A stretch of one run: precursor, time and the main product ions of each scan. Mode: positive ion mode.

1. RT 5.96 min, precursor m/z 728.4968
99.1062=10 117.0886=15 185.1222=12 186.1239=18 215.1503=10 273.1894=10 302.2093=24 331.2290=12 337.0987=26 369.2621=9 408.3006=10 505.3341=16 673.9425=9 724.9683=16 725.4656=24 725.5505=21 725.5971=12 726.0251=16 726.5053=29 726.7753=9 726.9807=24 728.4954=1000

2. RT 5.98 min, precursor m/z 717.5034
115.0720=459 117.0893=624 157.1026=697 157.1183=408 175.1311=594 185.1143=449 186.1236=1000 214.1340=364 215.1428=742 233.1746=401 244.1668=845 273.1874=765 331.2251=321 387.2393=333 389.2521=418 447.2950=428 505.3353=401 563.3735=597 621.4144=384 713.4644=336 713.9771=744 714.4750=459

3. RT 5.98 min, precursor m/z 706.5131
87.0394=381 99.0751=198 101.0930=292 108.0824=451 115.0729=383 117.0858=749 137.1045=546 146.1072=113 157.1189=109 166.1273=273 175.1303=642 176.1360=109 204.1540=516 233.1741=1000 262.2006=162 291.2173=105 309.2234=101 349.2587=180 365.1371=409 366.1445=140 367.2681=97 703.4654=231

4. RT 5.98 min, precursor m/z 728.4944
157.1067=17 186.1207=25 233.1766=22 243.1640=26 273.1934=25 291.2209=20 337.0824=16 337.1031=17 407.3469=17 421.3471=16 423.3660=16 447.2995=25 505.3219=18 685.4444=20 725.0101=30 725.5019=46 725.5643=33 726.0198=40 726.4962=32 726.5397=36 726.9552=24 728.4979=1000

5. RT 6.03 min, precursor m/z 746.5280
99.0773=159 117.0871=278 157.1175=166 175.1324=219 186.1259=506 215.1433=891 233.1733=278 244.1644=438 273.1877=438 302.2058=159 323.2466=150 389.2530=438 390.2524=216 447.2914=206 505.3266=284 621.4264=262 679.4551=203 743.4568=162 743.5670=1000 744.5706=491 744.8442=156 746.5233=219

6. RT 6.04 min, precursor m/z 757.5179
101.0333=23 117.0853=46 184.0761=22 204.1520=22 209.0791=28 215.1470=35 233.1552=23 302.2011=24 324.1774=25 358.7171=32 365.1297=33 445.3253=31 447.2945=28 534.3692=30 563.3887=25 750.1784=34 751.7610=23 754.4869=36 755.0364=58 755.5339=74 755.5833=67 757.5204=1000

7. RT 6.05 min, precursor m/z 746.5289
81.0239=216 99.0763=208 115.0724=377 117.0887=539 157.1002=294 175.1315=470 186.1219=574 215.1460=1000 233.1760=233 244.1693=648 273.1888=521 302.7130=219 331.2106=401 389.2523=357 445.2849=222 447.2945=375 505.3430=228 563.3792=265 621.4135=409 743.5469=401 744.5304=219 744.8438=228

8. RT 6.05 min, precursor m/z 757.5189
89.0458=11 115.0705=15 117.0876=16 137.1008=12 175.1407=18 186.1258=18 234.8061=13 244.1592=11 272.2180=11 277.1721=11 284.2100=11 302.2060=27 302.7297=15 331.2267=11 331.2561=13 337.1115=15 563.3779=21 572.8819=13 747.5159=11 755.0406=35 755.5410=51 757.5189=1000

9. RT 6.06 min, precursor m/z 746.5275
99.0769=417 115.0720=419 117.0874=667 157.1001=406 157.1192=243 175.1325=593 186.1232=936 206.1394=289 214.1360=263 215.1455=1000 233.1752=457 244.1657=590 273.1888=695 291.2182=240 302.2072=701 331.2323=497 389.2488=379 447.2926=509 505.3376=331 563.3746=470 679.4615=249 744.8408=300

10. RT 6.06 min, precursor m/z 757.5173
175.1329=17 186.1252=18 215.1448=21 216.1481=11 233.1708=11 291.2173=11 302.2074=13 303.2789=9 337.1114=11 347.2378=12 445.2313=15 545.3588=13 563.3488=10 664.7916=10 719.5093=12 730.9789=12 747.0272=13 747.5273=9 754.4902=17 755.0428=32 755.5459=35 757.5172=1000

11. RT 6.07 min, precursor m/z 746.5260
81.0264=283 115.0720=218 117.0879=833 157.1012=253 157.1206=276 175.1320=427 185.1167=233 186.1236=922 215.1441=1000 233.1744=262 244.1663=692 273.1872=895 302.2078=300 331.2298=267 389.2513=242 447.2903=225 505.3380=326 563.3721=242 621.4166=230 679.4587=220 737.5012=200 744.8427=192

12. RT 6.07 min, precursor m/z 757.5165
117.0876=11 157.1078=13 175.1312=9 186.1245=11 215.1453=21 237.2081=9 244.1765=8 302.7109=8 389.2605=9 418.2961=8 447.2969=15 563.3768=13 592.4058=10 621.4349=14 679.4523=9 690.3401=8 754.0258=10 754.5500=10 754.6174=9 755.0411=34 755.5390=36 757.5162=1000

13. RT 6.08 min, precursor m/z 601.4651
111.1091=39 137.0871=35 153.1009=35 157.0839=39 272.2440=37 323.2258=39 325.2053=42 365.1342=58 371.9703=36 412.3721=42 423.3712=68 424.3656=452 425.3605=46 426.3851=42 557.3182=46 560.4216=42 585.2947=36 598.4128=63 598.4816=88 599.3887=134 599.4611=108 601.4710=1000

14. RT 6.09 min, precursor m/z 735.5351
87.0400=202 99.0776=325 101.0915=138 108.0826=680 115.0729=280 117.0885=601 137.1033=503 157.1212=191 166.1266=494 175.1325=983 176.1337=121 195.1468=228 204.1530=406 224.1719=165 231.1583=120 233.1736=1000 234.1760=123 262.1963=370 291.2158=356 349.2581=159 367.2774=134 483.3577=156

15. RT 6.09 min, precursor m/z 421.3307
85.0963=46 135.1084=30 137.1283=39 142.0204=30 149.0256=50 180.9869=79 189.1419=36 191.1727=50 199.1026=44 217.1903=30 218.1554=34 219.1648=28 254.0472=28 269.1891=28 278.2003=35 297.2317=38 321.1418=58 325.2899=59 363.1788=28 373.3091=32 419.2688=50 421.3292=1000

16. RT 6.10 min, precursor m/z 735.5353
87.0405=262 99.0758=410 101.0915=224 108.0835=563 115.0733=467 117.0862=788 137.1039=494 157.1204=247 166.1269=367 175.1305=704 195.1490=214 204.1540=363 224.1662=150 233.1743=1000 262.1969=312 291.2176=298 291.7212=155 309.2266=211 320.2375=197 349.2616=154 367.2708=175 425.3077=135

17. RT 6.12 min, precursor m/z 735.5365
87.0391=268 101.0910=344 108.0829=786 115.0731=456 117.0884=1000 137.1046=655 157.1199=181 166.1264=632 175.1331=822 204.1555=345 224.1700=402 231.1595=185 233.1740=882 234.1761=135 262.1942=542 291.2166=561 367.2677=128 407.2957=226 425.3120=176 541.3915=164 599.4368=138 733.4715=137

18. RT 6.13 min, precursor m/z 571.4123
81.0270=599 101.0956=174 115.1090=575 117.0876=251 173.1524=1000 185.1330=694 214.1536=425 231.1952=205 233.1723=92 243.1766=123 255.1635=114 280.2628=146 289.2355=114 301.2207=112 317.1637=82 347.2794=117 365.1379=99 371.2429=99 543.3855=137 552.5015=187 569.3715=126 569.4365=319

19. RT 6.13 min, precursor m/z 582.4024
115.1133=13 173.0792=14 173.1534=16 180.1809=11 214.1486=12 221.0824=13 251.2068=16 259.1640=15 280.2262=16 323.2216=12 362.3560=12 503.3495=12 521.4452=13 527.2333=14 543.3923=12 561.4971=27 579.4207=39 579.5222=22 579.9172=13 580.4203=19 580.4817=18 582.4028=1000

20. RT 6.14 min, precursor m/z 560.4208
101.0951=100 108.0801=54 115.1097=362 117.0869=1000 118.0918=68 157.1207=120 166.1267=59 173.1510=214 175.1313=342 233.1708=209 247.2090=63 279.1736=54 291.2013=98 303.1947=59 349.2568=70 383.3443=98 384.3446=89 447.2740=63 502.4463=65 503.3320=107 521.4341=72 558.5000=63

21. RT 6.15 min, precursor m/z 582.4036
153.9718=14 173.1555=17 196.1389=15 223.1027=17 227.1905=15 260.2379=15 261.2384=43 262.2693=26 293.1664=14 320.9056=14 336.2690=14 346.1905=14 416.2342=18 488.0063=14 543.4828=17 558.0062=22 561.5089=30 579.4141=34 579.5006=17 579.9262=17 580.4328=38 582.4031=1000

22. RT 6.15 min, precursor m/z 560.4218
115.1092=606 116.1110=104 117.0868=1000 121.0640=87 135.0967=161 173.1525=609 173.9271=84 174.1582=87 175.1307=722 203.1620=84 223.1297=99 233.1753=302 234.1808=167 241.1398=93 291.2148=215 300.2921=110 392.2205=87 407.2994=116 507.0287=104 518.3343=87 521.4924=87 558.5072=149

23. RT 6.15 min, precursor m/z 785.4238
331.2276=42 337.1057=692 338.1154=186 339.1098=56 365.1349=76 471.3090=1000 472.3125=283 473.3105=64 588.5433=48 783.5836=109 783.8752=55

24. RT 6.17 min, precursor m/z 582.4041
174.1088=26 214.1568=42 219.2096=21 227.1640=22 261.2508=28 275.1593=20 278.2427=26 281.1354=24 309.2815=22 325.2278=21 396.3559=20 399.2418=25 413.3609=19 441.3245=25 445.1883=21 540.0188=22 546.4713=22 558.0045=60 579.4533=40 579.5006=23 580.5263=39 582.4045=1000

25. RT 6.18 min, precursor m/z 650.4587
81.0267=75 99.0784=114 101.0907=41 108.0837=63 117.0891=118 157.1181=172 175.1331=130 177.1151=78 206.1432=86 215.1538=72 216.1693=49 233.1844=46 235.1593=198 337.1043=1000 338.1021=140 371.2460=62 411.2703=42 563.3701=47 647.4708=85 647.5161=52 648.3870=41 648.4398=79

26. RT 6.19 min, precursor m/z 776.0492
99.0749=402 115.0710=334 117.0865=537 157.1025=255 175.1353=485 186.1231=1000 215.1454=797 233.1745=528 244.1653=399 273.1871=708 274.1950=209 302.2060=613 389.2531=485 447.3041=460 448.2967=285 505.3371=764 506.3421=267 563.3801=448 564.3832=218 621.4167=552 679.4608=316 737.4897=251

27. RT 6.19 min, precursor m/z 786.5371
81.0252=15 161.1056=13 175.1296=20 186.1239=18 233.1752=14 302.2076=18 302.7059=15 331.2250=19 365.1387=75 366.1387=22 606.5558=14 699.2534=13 736.5314=13 775.5547=13 778.4161=14 783.5223=31 783.5994=29 783.8722=20 784.0584=36 784.2112=35 784.5649=47 786.5392=1000

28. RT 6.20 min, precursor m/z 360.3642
91.0511=9 117.0658=11 119.0823=214 120.0863=19 136.1118=10 240.2690=58 241.2734=13 242.2829=19 360.3633=1000

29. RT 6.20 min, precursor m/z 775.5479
99.0764=262 115.0718=368 117.0884=554 157.1042=312 157.1198=438 175.1313=517 186.1221=1000 206.1414=274 214.1373=272 215.1449=646 233.1741=318 243.1594=240 244.1662=794 273.1869=896 302.2075=240 331.2271=274 389.2654=353 447.2965=279 505.3322=476 563.3829=236 621.4197=321 679.4533=404

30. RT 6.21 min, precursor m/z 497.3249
79.0524=14 99.0781=13 105.0682=13 153.1248=20 167.1032=13 174.0913=20 179.1008=13 211.1348=16 243.1395=15 250.2478=14 266.8725=14 267.1249=13 374.1309=22 386.1778=14 442.2867=26 476.3905=16 494.3808=16 494.5621=28 495.2951=28 495.4046=19 495.5607=16 497.3232=1000

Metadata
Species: Homo sapiens
MS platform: maXis
Clinical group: healthy
Material: skin
Project: DrugMetabolism
MassIVE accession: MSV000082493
